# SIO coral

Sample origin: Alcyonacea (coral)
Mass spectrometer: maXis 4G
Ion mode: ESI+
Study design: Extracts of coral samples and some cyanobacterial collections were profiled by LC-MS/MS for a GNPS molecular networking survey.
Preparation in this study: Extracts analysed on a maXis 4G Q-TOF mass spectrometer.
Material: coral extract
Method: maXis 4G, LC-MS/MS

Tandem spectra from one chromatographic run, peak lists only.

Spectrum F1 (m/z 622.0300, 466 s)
tall: 538.257 622.026 492.213 465.229 493.252 565.244 | medium: 466.235 521.249 491.205 451.213 494.267 133.101 536.236 420.235 452.216 482.240 581.279 523.231 463.230 502.230 537.336 541.277 524.246 526.254 537.258 547.245 505.226 551.269

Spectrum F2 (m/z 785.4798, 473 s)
tall: 785.481 | medium: 491.260 535.283 492.260 536.292 | short: 507.257 307.222 623.419 508.256 317.209 519.294 145.102 160.120 493.267 338.287 584.432 131.087 773.365 109.039 507.213 274.142 287.231 333.244 463.330 177.136 373.232 583.448 692.299

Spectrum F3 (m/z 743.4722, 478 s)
tall: 583.436 307.225 743.474 | medium: 584.443 259.204 161.130 725.458 581.417 582.424 133.099 159.115 131.083 107.085 119.085 147.117 275.202 241.196 585.442 727.479 333.246 231.172 183.114 308.230 | short: 117.070 213.165 135.119 145.101 121.100

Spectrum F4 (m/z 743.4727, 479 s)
tall: 583.434 743.471 | medium: 135.118 147.115 584.437 307.226 121.100 145.099 259.202 275.199 173.133 161.132 133.099 581.421 175.145 171.119 582.425 260.210 231.176 725.465 163.111 213.164 215.179 105.069 308.228 727.472 119.086 159.113

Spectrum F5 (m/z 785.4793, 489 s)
tall: 785.483 | medium: 783.466 519.294 507.257 491.259 | short: 520.294 508.259 492.266 315.191 133.099 782.465 289.177 335.209 509.265 533.276 147.120 317.201 335.251 534.280 244.092 371.159 316.198 261.203 535.298 783.181 493.267 243.084 161.137

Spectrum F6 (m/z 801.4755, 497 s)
tall: 801.477 675.370 | medium: 715.401 676.378 716.410 491.255 519.289 591.312 307.216 714.406 756.434 243.082 619.349 755.442 397.144 783.473 357.149 371.215 563.281 784.463 | short: 674.394 400.183 553.264 313.273 335.255 673.400 717.432 425.205

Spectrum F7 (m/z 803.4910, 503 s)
tall: 803.490 | medium: 801.478 675.374 493.279 565.299 301.086 591.306 676.372 636.372 373.107 491.259 494.277 635.372 785.473 | short: 481.200 185.039 357.150 621.366 243.081 315.104 551.279 708.394 519.291 607.347 715.420 757.441 419.232 327.100

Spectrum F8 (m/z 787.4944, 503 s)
tall: 787.494 | medium: 493.277 535.289 785.478 783.462 | short: 243.082 494.286 507.258 784.456 609.406 533.276 185.036 520.297 309.240 315.201 556.693 145.097 155.110 157.102 159.066 274.164 171.118 586.447 784.098 159.127 519.299 317.209 336.257

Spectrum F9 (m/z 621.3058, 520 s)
tall: 535.270 621.307 | medium: 536.274 | short: 506.230 507.236 537.275 507.275 447.217 618.466 434.206 448.217 508.282

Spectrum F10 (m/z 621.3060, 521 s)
tall: 535.269 621.304 | medium: 536.272 | short: 537.274 507.267 518.258 447.216 506.226 489.264

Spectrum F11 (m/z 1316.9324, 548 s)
tall: 406.368 | medium: 587.471 407.368 307.226 588.465 | short: 309.251 163.143 337.275 309.219 335.256

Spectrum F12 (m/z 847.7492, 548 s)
tall: 424.375 | medium: 425.381 382.365 406.365 | short: 535.266 441.225 477.681 103.060 126.016 271.092 485.214 535.231 426.385 534.264 201.164 808.015 313.088 536.287 587.458 844.801

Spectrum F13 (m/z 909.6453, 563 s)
tall: 631.323 632.325 286.243 | medium: 565.474 285.241 747.500 681.350 335.261 424.376 564.467 682.341 546.465 469.271 682.410 633.337 904.487 139.099 364.146 510.414 536.363 135.117 147.123 907.501 311.246 402.284 477.310 907.632 336.261

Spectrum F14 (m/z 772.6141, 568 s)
tall: 769.489 770.490 | medium: 491.260 772.614 519.288 492.263 520.286 243.093 685.483 | short: 136.126 307.225 521.251 588.470 758.550 484.403 589.468 769.607 133.103 243.067 267.213 353.279 474.365 492.226 756.581

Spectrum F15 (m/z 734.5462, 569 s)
tall: 734.548 | medium: 731.487 134.091 732.559 367.037 141.075 609.225 732.089

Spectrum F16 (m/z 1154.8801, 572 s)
tall: 408.383 585.450 | medium: 409.386 307.225 586.455 335.259 | short: 567.441 568.439 261.218 336.260 135.115 109.102 231.172 308.231 213.161 147.115 233.189 507.421

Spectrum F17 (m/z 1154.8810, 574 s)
tall: 408.382 585.450 409.387 | medium: 335.257 586.454 307.225 308.227 795.611 337.262 | short: 336.259 309.240 410.389 135.116 338.304 231.175 159.115 465.403 261.220 567.439 305.210 233.189 507.416 587.458 173.131 390.370 149.134 121.091 406.366

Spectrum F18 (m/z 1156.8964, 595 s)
tall: 408.382 | medium: 409.387 587.466 335.256 | short: 337.272 309.241 588.475 410.390 310.246 308.225 147.114 569.449

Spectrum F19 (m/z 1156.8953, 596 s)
tall: 408.383 | medium: 409.385 587.467 588.472 | short: 570.474 307.226 309.245 337.277 310.241 335.254 235.120 338.273 234.113 133.103 231.179 336.260

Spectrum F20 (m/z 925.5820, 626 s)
tall: 922.013 923.017 | medium: 647.286 925.588 587.262 646.278 924.011 789.972 | short: 588.264 603.529 649.289 203.133 177.988 921.788 648.289 508.495 691.466 603.262

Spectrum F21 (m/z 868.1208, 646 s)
tall: 593.273 | medium: 592.265 594.277 203.128 163.101 233.176 | short: 117.093 578.804 533.245 593.132 313.267 864.951 204.131 353.168 407.289 569.382 115.072 823.572 279.190 864.511 175.133 242.284 319.208 868.124 261.154 118.094 375.152 334.165

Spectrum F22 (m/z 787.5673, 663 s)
tall: 787.571 | medium: 785.603 522.385 326.235 285.234 507.256 | short: 233.189 563.470 785.077 259.076 190.999 785.183 236.145 523.487 605.492 353.253 314.265 498.382 785.678 327.239

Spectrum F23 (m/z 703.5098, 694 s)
tall: 703.511 591.386 | medium: 479.260 | short: 592.383 461.251 647.430 367.124 223.062 207.043 648.477 216.133 327.148 328.154 535.332 462.280 593.385 286.144

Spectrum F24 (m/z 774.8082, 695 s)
tall: 313.354 339.375 577.668 | medium: 314.357 497.439 340.382 578.669 149.171 | short: 523.461 165.203 579.667 163.182 239.299 109.128 257.310 135.150 265.319 139.185 97.128 597.695 596.691 401.395 111.147 97.090 127.073 113.127 181.095 486.497

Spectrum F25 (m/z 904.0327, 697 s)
tall: 904.032 538.534 625.592 565.537 626.592 | medium: 566.543 537.528 503.504 581.579 607.570 504.504 539.541 567.551 520.519 521.523 582.582 608.574 568.554 547.519 606.560 | short: 624.579 466.477 885.996 540.546 580.583 535.566 537.481 627.595

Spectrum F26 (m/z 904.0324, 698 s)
tall: 904.032 538.536 625.590 565.537 | medium: 537.527 503.504 626.594 607.570 566.539 539.540 521.523 581.576 608.575 606.558 504.506 | short: 547.513 887.014 522.528 540.544 627.599 582.578 886.014 624.583 609.573 799.959 493.513 579.559 567.546

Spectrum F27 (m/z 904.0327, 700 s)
tall: 904.032 | medium: 625.590 538.536 565.537 537.527 566.541 503.503 539.538 607.568 | short: 626.594 581.577 521.523 504.508 606.562 886.011 627.597 608.574 567.545 522.530 582.580 887.017 624.582 799.969 547.517 579.562 540.542 888.023 548.520

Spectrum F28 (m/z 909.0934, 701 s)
tall: 905.035 906.038 626.593 | medium: 625.587 907.039 538.534 627.597 887.011 539.536 565.538 | short: 888.016 608.574 607.566 904.032 566.541 537.525 581.576 540.541 582.582 504.510 628.596

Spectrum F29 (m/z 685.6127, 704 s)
tall: 685.611 | short: 664.629 497.399 496.398 441.326 665.627 440.317 553.482 495.391 666.642 481.936 552.471 439.319 229.202 383.233 603.570 344.007 275.257 316.282 305.954 498.404 670.933 551.461 255.756 203.182 496.286 608.558 609.559

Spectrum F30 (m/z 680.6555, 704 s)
tall: 663.624 495.392 664.626 439.318 | medium: 551.471 496.396 383.240 440.317 552.474 607.546 | short: 665.633 497.399 608.552 327.162 663.540

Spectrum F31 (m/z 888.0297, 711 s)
tall: 591.567 888.029 609.584 592.571 531.516 | medium: 608.579 549.535 559.523 532.517 610.586 503.503 550.537 548.528 | short: 560.532 593.578 533.529 611.585 871.008 590.562 515.510 561.526 608.527 459.459 516.512 485.488 486.482 870.009 551.546
